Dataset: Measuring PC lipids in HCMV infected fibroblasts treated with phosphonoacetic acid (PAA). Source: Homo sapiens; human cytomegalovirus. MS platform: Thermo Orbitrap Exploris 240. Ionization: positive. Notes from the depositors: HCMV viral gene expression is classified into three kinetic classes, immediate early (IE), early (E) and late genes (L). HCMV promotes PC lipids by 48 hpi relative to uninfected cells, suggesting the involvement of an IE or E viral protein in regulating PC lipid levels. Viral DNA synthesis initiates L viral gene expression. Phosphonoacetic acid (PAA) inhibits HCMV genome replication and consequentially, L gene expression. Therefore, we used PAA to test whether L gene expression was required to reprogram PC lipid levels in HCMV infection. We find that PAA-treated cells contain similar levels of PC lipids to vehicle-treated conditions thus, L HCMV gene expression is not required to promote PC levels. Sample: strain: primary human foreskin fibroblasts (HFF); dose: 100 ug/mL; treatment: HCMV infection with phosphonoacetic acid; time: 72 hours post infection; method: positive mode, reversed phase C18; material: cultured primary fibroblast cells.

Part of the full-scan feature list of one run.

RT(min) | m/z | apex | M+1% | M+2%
21.77 | 363.790 | 6.3e4 | - | -
21.78 | 596.608 | 7.1e4 | - | -
21.80 | 872.651 | 8.7e4 | - | -
21.80 | 468.389 | 7.0e4 | - | -
21.82 | 432.280 | 1.8e5 | - | -
21.82 | 707.491 | 8.7e4 | - | -
21.83 | 832.505 | 1.2e5 | - | -
21.83 | 548.327 | 9.8e4 | - | -
21.83 | 677.389 | 8.1e4 | - | -
21.85 | 520.332 | 6.9e5 | 19 | -
21.85 | 476.307 | 4.9e5 | 24 | -
21.85 | 1068.648 | 1.7e5 | 55 | -
21.85 | 1024.620 | 1.7e5 | - | -
21.85 | 592.354 | 1.5e5 | - | -
21.85 | 363.944 | 1.2e5 | - | -
21.85 | 274.274 | 1.1e5 | - | -
21.85 | 543.340 | 9.6e4 | - | -
21.85 | 298.211 | 6.2e4 | - | -
21.86 | 564.359 | 7.8e5 | 28 | -
21.86 | 920.557 | 1.6e5 | 58 | -
21.86 | 876.531 | 1.6e5 | - | -
21.86 | 636.380 | 1.5e5 | - | -
21.86 | 680.406 | 1.4e5 | - | -
21.86 | 565.855 | 1.2e5 | - | -
21.86 | 491.309 | 9.1e4 | - | -
21.86 | 207.186 | 8.5e4 | - | -
21.86 | 352.898 | 7.1e4 | - | -
21.86 | 469.296 | 7.0e4 | - | -
21.88 | 608.385 | 6.7e5 | 31 | -
21.88 | 964.584 | 1.5e5 | 53 | -
21.88 | 587.366 | 1.3e5 | 66 | -
21.88 | 295.957 | 1.1e5 | - | -
21.88 | 1112.673 | 1.0e5 | - | -
21.88 | 226.199 | 6.4e4 | - | -
21.90 | 652.411 | 4.4e5 | 31 | -
21.90 | 1156.698 | 1.0e5 | - | -
21.90 | 768.459 | 8.4e4 | - | -
21.90 | 724.432 | 7.9e4 | - | -
21.90 | 306.290 | 7.1e4 | - | -
21.90 | 379.917 | 6.3e4 | - | -
21.90 | 510.857 | 6.2e4 | - | -
21.91 | 696.438 | 3.3e5 | 37 | -
21.91 | 760.584 | 9.4e4 | - | -
21.91 | 535.335 | 8.4e4 | - | -
21.91 | 1008.611 | 7.1e4 | - | -
21.91 | 557.348 | 7.1e4 | - | -
21.93 | 401.262 | 8.4e4 | - | -
21.93 | 631.393 | 6.9e4 | - | -
21.94 | 740.464 | 2.4e5 | 46 | -
21.94 | 379.249 | 1.1e5 | - | -
21.94 | 422.326 | 8.6e4 | - | -
21.96 | 784.490 | 2.2e5 | 38 | -
21.96 | 828.516 | 1.5e5 | 46 | -
21.96 | 423.275 | 1.0e5 | - | -
21.96 | 515.891 | 9.3e4 | - | -
21.96 | 812.485 | 7.0e4 | - | -
21.96 | 579.361 | 6.8e4 | - | -
21.98 | 430.914 | 3.6e5 | - | -
21.98 | 467.301 | 1.9e5 | - | -
21.98 | 365.105 | 1.2e5 | - | -
21.98 | 872.543 | 1.2e5 | - | -
21.98 | 624.847 | 8.1e4 | - | -
21.98 | 718.837 | 6.8e4 | - | -
21.98 | 534.312 | 6.7e4 | - | -
21.99 | 702.863 | 2.6e5 | - | -
21.99 | 445.288 | 1.2e5 | 47 | -
21.99 | 916.569 | 1.0e5 | 55 | -
21.99 | 692.835 | 8.2e4 | - | -
21.99 | 503.312 | 7.4e4 | - | -
21.99 | 284.910 | 7.2e4 | - | -
21.99 | 378.900 | 6.9e4 | - | -
21.99 | 896.798 | 6.7e4 | - | -
21.99 | 288.922 | 6.5e4 | - | -
21.99 | 651.866 | 6.5e4 | - | -
22.01 | 362.926 | 3.7e5 | - | -
22.01 | 566.888 | 2.9e5 | - | -
22.01 | 770.851 | 2.2e5 | - | -
22.01 | 906.826 | 1.0e5 | - | -
22.01 | 278.246 | 8.1e4 | - | -
22.01 | 960.595 | 7.4e4 | 68 | -
22.02 | 226.952 | 2.9e5 | - | -
22.02 | 498.901 | 2.6e5 | - | -
22.02 | 489.314 | 2.3e5 | 33 | -
22.02 | 760.822 | 8.1e4 | - | -
22.02 | 467.803 | 8.1e4 | - | -
22.02 | 556.860 | 7.5e4 | - | -
22.02 | 873.545 | 7.0e4 | - | -
22.02 | 525.325 | 6.2e4 | - | -
22.04 | 294.939 | 4.6e5 | - | -
22.04 | 634.876 | 2.9e5 | - | -
22.04 | 555.353 | 2.3e5 | - | -
22.04 | 511.327 | 2.3e5 | 47 | -
22.04 | 533.340 | 2.2e5 | 62 | -
22.04 | 838.838 | 1.3e5 | - | -
22.04 | 497.382 | 8.5e4 | - | -
22.04 | 488.872 | 8.4e4 | - | -
22.04 | 650.850 | 7.8e4 | - | -
22.04 | 1004.621 | 7.8e4 | - | -
22.04 | 974.813 | 7.8e4 | - | -
22.04 | 1048.647 | 6.4e4 | - | -
22.06 | 582.862 | 1.0e5 | - | -
22.06 | 514.875 | 7.6e4 | - | -
22.06 | 676.865 | 6.5e4 | - | -
22.06 | 1092.676 | 6.2e4 | - | -
22.07 | 577.367 | 2.2e5 | - | -
22.09 | 467.837 | 3.5e5 | - | -
22.09 | 471.795 | 2.0e5 | - | -
22.09 | 393.066 | 1.6e5 | - | -
22.09 | 408.787 | 1.5e5 | - | -
22.09 | 479.894 | 9.8e4 | - | -
22.09 | 262.050 | 9.5e4 | - | -
22.09 | 465.842 | 9.3e4 | - | -
22.09 | 482.891 | 8.7e4 | - | -
22.09 | 363.790 | 8.3e4 | - | -
22.09 | 310.913 | 8.3e4 | - | -
22.11 | 599.380 | 1.9e5 | 62 | -
22.11 | 569.351 | 6.2e4 | - | -
22.12 | 621.393 | 2.1e5 | 58 | -
22.12 | 665.419 | 1.3e5 | 72 | -
22.12 | 577.868 | 1.3e5 | - | -
22.12 | 555.855 | 1.2e5 | 38 | -
22.15 | 643.406 | 1.4e5 | 83 | -
22.17 | 790.559 | 9.2e4 | - | -
22.19 | 687.432 | 8.3e4 | 65 | -
22.22 | 230.211 | 7.5e4 | - | -
22.22 | 323.965 | 6.3e4 | - | -
22.28 | 216.196 | 8.0e4 | - | -
22.30 | 379.014 | 1.5e5 | - | -
22.30 | 262.050 | 9.9e4 | - | -
22.30 | 514.845 | 8.1e4 | - | -
22.30 | 470.812 | 7.0e4 | - | -
22.30 | 201.993 | 6.2e4 | - | -
22.36 | 760.585 | 4.8e5 | 39 | 13
22.36 | 732.554 | 2.5e5 | 44 | 15
22.36 | 786.601 | 2.2e5 | 47 | -
22.36 | 788.616 | 1.3e5 | 58 | -
22.36 | 703.575 | 1.2e5 | 42 | -
22.40 | 758.570 | 1.3e5 | 38 | -
22.46 | 306.852 | 6.9e4 | - | -
22.57 | 786.601 | 1.6e5 | 53 | -
22.61 | 513.842 | 3.1e5 | - | -
22.61 | 379.014 | 1.0e5 | - | -
22.61 | 350.982 | 6.8e4 | - | -
22.74 | 513.842 | 7.8e4 | - | -
22.93 | 513.842 | 6.6e5 | - | -
22.93 | 467.837 | 3.0e5 | - | -
22.93 | 485.811 | 3.0e5 | - | -
22.93 | 481.889 | 1.7e5 | - | -
22.93 | 453.785 | 1.7e5 | - | -
23.14 | 513.843 | 1.3e5 | - | -
23.23 | 760.585 | 8.4e4 | - | -
23.26 | 513.842 | 8.1e5 | - | -
23.26 | 467.837 | 4.2e5 | - | -
23.26 | 485.811 | 4.0e5 | - | -
23.26 | 481.889 | 2.5e5 | - | -
23.26 | 439.806 | 2.2e5 | - | -
23.26 | 379.014 | 6.5e4 | - | -
23.32 | 379.014 | 7.7e4 | - | -
23.34 | 513.842 | 8.1e5 | 17 | 5
23.34 | 485.811 | 3.5e5 | - | -
23.34 | 471.796 | 3.1e5 | - | -
23.34 | 453.785 | 2.2e5 | - | -
23.34 | 470.812 | 1.8e5 | - | -
23.34 | 511.847 | 1.5e5 | - | -
23.34 | 408.787 | 1.1e5 | - | -
23.34 | 531.853 | 1.0e5 | - | -
23.34 | 573.900 | 8.6e4 | - | -
23.34 | 481.817 | 8.3e4 | - | -
23.34 | 483.816 | 7.4e4 | - | -
23.34 | 521.772 | 6.5e4 | - | -
23.34 | 503.822 | 6.5e4 | - | -
23.47 | 521.772 | 7.0e4 | - | -
23.49 | 513.842 | 7.8e5 | 21 | -
23.49 | 485.811 | 3.7e5 | 13 | 5
23.49 | 467.837 | 3.4e5 | 12 | -
23.49 | 471.796 | 2.6e5 | 14 | -
23.49 | 453.785 | 2.5e5 | 14 | -
23.49 | 470.812 | 2.1e5 | - | -
23.49 | 481.889 | 1.7e5 | 16 | -
23.49 | 511.847 | 1.7e5 | 16 | -
23.49 | 453.858 | 1.6e5 | 11 | -
23.49 | 439.806 | 1.5e5 | 17 | -
23.49 | 408.787 | 1.4e5 | - | -
23.49 | 531.853 | 9.3e4 | - | -
23.49 | 481.817 | 8.6e4 | - | -
23.49 | 483.816 | 8.5e4 | - | -
23.49 | 363.790 | 8.3e4 | - | -
23.49 | 570.712 | 7.8e4 | - | -
23.49 | 503.822 | 7.4e4 | - | -
23.49 | 379.014 | 7.3e4 | - | -
23.49 | 465.842 | 7.1e4 | - | -
23.49 | 509.848 | 6.7e4 | - | -
23.49 | 545.869 | 6.5e4 | - | -
23.54 | 350.982 | 9.0e4 | - | -
23.63 | 481.817 | 1.9e5 | - | -
23.63 | 509.849 | 1.1e5 | 19 | -
23.63 | 570.713 | 7.6e4 | - | -
23.63 | 467.801 | 7.5e4 | - | -
23.97 | 350.982 | 1.0e5 | - | -
24.43 | 513.842 | 2.5e5 | - | -
